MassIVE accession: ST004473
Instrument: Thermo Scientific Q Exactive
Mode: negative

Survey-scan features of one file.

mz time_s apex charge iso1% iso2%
156.067 700 6.0e4 - - -
138.056 700 6.0e4 - - -
378.383 700 5.7e4 - - -
579.226 700 5.3e4 - - -
564.234 701 3.9e5 - - -
179.056 701 3.8e5 - - -
120.057 701 3.8e5 - - -
232.077 701 3.7e5 - - -
316.171 701 3.3e5 - - -
102.046 701 3.3e5 - - -
211.073 701 3.2e5 - - -
153.059 701 2.7e5 - - -
110.045 701 2.5e5 - - -
120.045 701 2.4e5 - - -
104.062 701 2.1e5 - - -
239.078 701 1.8e5 - - -
378.913 701 1.7e5 - - -
221.158 701 1.5e5 - - -
430.178 701 1.5e5 - - -
219.010 701 1.3e5 - - -
228.082 701 1.1e5 - - -
130.060 701 1.0e5 - - -
376.143 701 9.9e4 - - -
151.061 701 7.4e4 - - -
270.093 701 6.4e4 - - -
147.048 701 6.3e4 - - -
343.066 701 6.1e4 - - -
99.046 701 5.3e4 - - -
547.848 701 4.8e4 - - -
123.005 702 2.9e5 - - -
77.015 702 2.7e5 - - -
370.931 702 2.5e5 - - -
243.091 702 2.5e5 - - -
86.051 702 1.3e5 - - -
619.245 702 1.0e5 - - -
71.014 702 1.0e5 - - -
243.973 702 6.6e4 - - -
75.063 702 6.1e4 - - -
134.036 702 5.6e4 - - -
103.031 702 5.5e4 - - -
154.001 702 4.9e4 - - -
156.027 704 3.7e5 - - -
105.003 704 2.5e5 - - -
125.053 704 1.8e5 - - -
99.027 704 1.7e5 - - -
123.093 704 1.6e5 - - -
167.135 704 1.6e5 - - -
105.073 704 1.6e5 - - -
152.056 704 1.3e5 - - -
371.391 704 1.3e5 - - -
121.033 704 1.2e5 - - -
184.154 704 1.0e5 - - -
149.114 704 1.0e5 - - -
116.026 704 8.7e4 - - -
136.024 704 6.8e4 - - -
372.160 704 6.4e4 - - -
167.997 704 6.0e4 - - -
89.992 704 5.9e4 - - -
255.090 704 5.9e4 - - -
193.062 704 4.7e4 - - -
154.002 704 4.6e4 - - -
124.053 704 4.5e4 - - -
74.979 704 4.4e4 - - -
113.024 705 9.4e4 - - -
71.032 705 7.1e4 - - -
245.140 705 6.2e4 - - -
138.067 705 6.1e4 - - -
136.103 705 5.9e4 - - -
92.044 705 5.8e4 - - -
90.046 705 4.5e4 - - -
247.949 705 4.5e4 - - -
378.909 707 2.7e5 - - -
99.007 707 2.1e5 - - -
380.153 707 1.7e5 - - -
563.231 707 1.3e5 - - -
183.061 707 9.7e4 - - -
392.139 707 7.8e4 - - -
331.114 707 7.5e4 - - -
210.076 707 6.3e4 - - -
130.051 707 6.3e4 - - -
377.916 707 6.1e4 - - -
327.088 707 5.9e4 - - -
269.086 707 5.1e4 - - -
128.005 707 4.8e4 - - -
377.909 707 4.4e4 - - -
455.142 707 4.4e4 - - -
283.053 707 4.2e4 - - -
116.888 707 4.0e4 - - -
125.097 707 4.0e4 - - -
93.041 707 3.9e4 - - -
95.976 708 5.7e4 - - -
379.384 709 2.0e5 - - -
130.135 709 1.3e5 - - -
141.071 709 8.7e4 - - -
114.020 709 7.3e4 - - -
140.964 709 7.1e4 - - -
250.145 709 6.0e4 - - -
461.149 709 5.7e4 - - -
127.077 709 5.5e4 - - -
248.198 709 4.8e4 - - -
144.027 709 4.3e4 - - -
378.386 709 4.1e4 - - -
227.087 711 4.1e5 - - -
289.050 711 2.5e5 - - -
262.123 711 1.6e5 - - -
331.097 711 6.3e4 - - -
322.145 711 6.2e4 - - -
243.082 711 5.8e4 - - -
379.064 711 4.2e4 - - -
212.068 712 7.7e4 - - -
94.005 712 7.3e4 - - -
377.131 712 6.2e4 - - -
152.047 712 4.5e4 - - -
112.052 714 4.0e5 - - -
115.921 714 5.3e4 - - -
283.007 714 3.7e4 - - -
367.028 715 5.3e4 - - -
283.998 715 4.8e4 - - -
225.027 718 3.9e4 - - -
326.050 718 3.6e4 - - -
185.158 721 8.7e4 - - -
202.049 722 3.9e4 - - -
74.016 724 5.3e4 - - -
261.067 724 4.3e4 - - -
381.107 725 3.6e4 - - -
160.025 728 4.5e4 - - -
130.135 730 1.0e5 - - -
116.112 730 8.6e4 - - -
141.071 730 8.2e4 - - -
116.972 731 4.4e4 - - -
116.032 732 8.6e4 - - -
162.068 732 5.9e4 - - -
94.951 732 5.2e4 - - -
130.041 734 1.1e5 - - -
140.964 734 8.8e4 - - -
285.121 734 4.2e4 - - -
106.041 738 3.3e5 - - -
176.984 743 8.3e4 - - -
115.051 746 1.8e5 - - -
196.994 746 1.2e5 - - -
123.989 747 6.1e4 - - -
96.977 752 1.4e5 - - -
101.981 752 4.7e4 - - -
134.973 752 3.6e4 - - -
95.010 756 6.4e4 - - -
198.954 756 4.8e4 - - -
206.950 756 4.1e4 - - -
141.070 758 1.0e5 - - -
100.986 758 9.3e4 - - -
144.975 758 6.9e4 - - -
188.939 759 1.6e5 - - -
244.906 759 3.7e4 - - -
162.960 762 2.8e5 - - -
143.991 762 8.0e4 - - -
228.932 763 2.0e5 - - -
246.981 763 1.3e5 - - -
286.974 763 6.8e4 - - -
182.989 763 4.2e4 - - -
334.897 763 3.9e4 - - -
204.971 765 2.5e5 - - -
270.943 765 1.2e5 - - -
223.020 765 1.1e5 - - -
294.904 765 6.6e4 - - -
232.979 765 5.8e4 - - -
204.913 765 5.1e4 - - -
310.935 765 4.7e4 - - -
328.985 765 4.1e4 - - -
181.010 766 3.6e5 - - -
173.957 766 4.9e4 - - -
154.947 768 2.8e5 - - -
285.990 769 3.9e4 - - -
245.997 771 1.3e5 - - -
236.971 771 4.7e4 - - -
328.001 771 3.8e4 - - -
130.040 772 1.1e5 - - -
246.042 772 9.8e4 - - -
118.092 774 3.8e5 - - -
88.040 774 1.9e5 - - -
262.029 774 4.7e4 - - -
186.021 774 3.8e4 - - -
140.963 775 1.0e5 - - -
135.045 776 1.9e5 - - -
272.108 776 1.8e5 - - -
305.079 776 1.2e5 - - -
180.051 776 9.8e4 - - -
303.131 776 6.7e4 - - -
140.033 776 5.8e4 - - -
249.016 776 4.2e4 - - -
327.061 776 4.2e4 - - -
123.902 778 3.6e5 - - -
158.043 778 3.4e5 - - -
281.073 778 2.5e5 1 11 -
222.036 778 2.3e5 - - -
202.033 778 1.9e5 - - -
102.056 778 1.8e5 - - -
125.900 778 1.6e5 - - -
294.013 778 1.2e5 - - -
303.055 778 1.1e5 - - -
400.132 778 1.1e5 - - -
233.992 778 9.9e4 - - -
